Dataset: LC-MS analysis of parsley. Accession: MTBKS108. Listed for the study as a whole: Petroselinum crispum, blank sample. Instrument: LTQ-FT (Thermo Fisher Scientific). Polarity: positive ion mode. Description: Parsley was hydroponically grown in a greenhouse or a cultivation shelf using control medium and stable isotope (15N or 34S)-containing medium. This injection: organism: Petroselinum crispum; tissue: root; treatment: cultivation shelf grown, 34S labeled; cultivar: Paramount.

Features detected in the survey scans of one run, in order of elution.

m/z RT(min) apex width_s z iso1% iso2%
366.839 70.00 2.1e4 15 - - -
1109.396 70.00 2.1e4 15 - - -
747.083 70.00 2.1e4 22 - - -
157.851 70.00 2.1e4 17 - - -
367.622 70.00 2.1e4 17 - - -
368.506 70.00 2.1e4 15 - - -
547.387 70.00 2.0e4 13 - - -
368.074 70.00 2.0e4 15 - - -
518.461 70.00 2.0e4 21 - - -
563.834 70.00 2.0e4 20 - - -
480.395 70.00 2.0e4 17 - - -
368.624 70.00 1.9e4 13 - - -
551.971 70.00 1.9e4 21 2 100 -
255.572 70.00 1.8e4 15 - - -
1122.350 70.00 1.8e4 20 - - -
132.777 70.00 1.8e4 17 - - -
144.068 70.00 1.7e4 17 - - -
481.132 70.00 1.7e4 22 - - -
1108.454 70.00 1.7e4 13 - - -
847.064 70.00 1.7e4 21 - - -
552.005 70.00 1.7e4 21 - - -
549.238 70.00 1.7e4 15 - - -
518.835 70.00 1.7e4 20 - - -
846.068 70.00 1.7e4 21 - - -
1109.518 70.00 1.6e4 15 - - -
1127.630 70.00 1.6e4 22 - - -
555.172 70.00 1.6e4 17 - - -
144.126 70.00 1.6e4 17 - - -
548.375 70.04 1.2e5 20 - - -
221.189 70.04 1.1e5 13 - - -
138.130 70.04 1.1e5 14 - - -
556.173 70.04 7.3e4 15 - - -
110.614 70.04 6.5e4 18 - - -
554.277 70.04 5.3e4 19 - - -
477.227 70.04 3.0e4 21 - - -
544.538 70.04 2.8e4 17 - - -
560.207 70.04 2.4e4 19 - - -
560.194 70.04 2.4e4 17 - - -
552.112 70.07 7.5e4 21 - - -
111.035 70.07 7.2e4 16 - - -
560.165 70.07 2.5e4 13 - - -
544.562 70.07 2.5e4 9 - - -
391.262 70.10 9.4e4 13 1 14 -
560.155 70.10 1.8e4 13 - - -
544.546 70.10 1.8e4 9 - - -
423.215 70.13 4.5e4 29 - - -
549.366 70.13 1.8e4 9 - - -
228.197 70.22 3.3e4 26 - - -
245.082 70.22 2.0e4 16 - - -
562.227 70.25 4.9e4 19 1 22 11
566.237 70.29 5.4e4 14 1 21 -
582.234 70.29 2.7e4 13 1 23 -
648.336 70.33 6.4e4 14 1 30 13
648.317 70.33 3.1e4 17 1 32 66
566.272 70.46 4.7e4 15 1 19 2
657.289 70.46 3.9e4 18 1 19 -
626.293 70.62 2.4e4 15 1 19 -
583.257 70.76 5.7e4 18 1 28 4
450.249 70.76 2.6e4 18 1 18 -
640.308 70.80 7.5e4 18 1 26 2
579.291 70.80 4.9e4 15 1 23 -
608.245 70.84 5.4e4 20 1 22 -
710.277 70.88 4.6e4 15 1 26 5
643.219 70.88 1.8e4 15 1 32 7
401.160 70.92 2.0e4 17 1 15 -
625.208 71.01 9.9e4 25 1 29 4
487.139 71.01 4.5e4 14 1 19 -
642.234 71.01 1.8e4 17 1 32 -
217.050 71.05 4.5e4 7 - - -
568.249 71.09 1.2e5 28 2 52 -
713.260 71.09 2.5e4 14 1 35 10
503.170 71.13 5.4e4 16 1 20 4
550.239 71.13 2.4e4 16 1 16 -
634.296 71.24 2.3e4 28 1 27 -
493.237 71.28 4.3e4 14 1 21 15
651.157 71.28 2.5e4 264 1 26 -
610.296 71.28 1.6e4 16 1 31 -
893.338 71.31 2.8e4 23 1 52 -
863.328 71.35 2.0e4 25 1 46 12
202.026 71.39 1.8e4 25 1 9 -
372.544 71.43 1.9e4 18 2 35 -
218.053 71.51 4.1e4 12 1 5 -
566.233 71.51 2.9e4 26 1 17 -
677.374 71.51 2.9e4 14 1 27 6
694.401 71.51 1.9e4 19 1 24 6
564.254 71.67 8.4e4 18 1 26 2
596.280 71.67 7.5e4 17 1 21 4
451.244 71.75 3.2e4 21 1 15 -
579.255 71.80 8.7e4 18 1 25 3
532.229 71.80 2.1e4 18 1 19 -
405.239 71.84 4.0e4 21 1 16 -
390.228 71.89 3.6e4 19 1 14 -
279.094 71.89 2.1e4 13 1 14 -
516.310 71.93 2.4e4 18 1 20 -
249.206 71.93 1.9e4 13 - - -
610.260 72.02 6.8e4 18 1 24 3
579.292 72.06 3.3e4 16 1 19 -
403.223 72.10 5.6e4 29 1 17 -
577.277 72.10 2.1e4 18 1 23 5
271.188 72.15 3.0e4 13 - - -
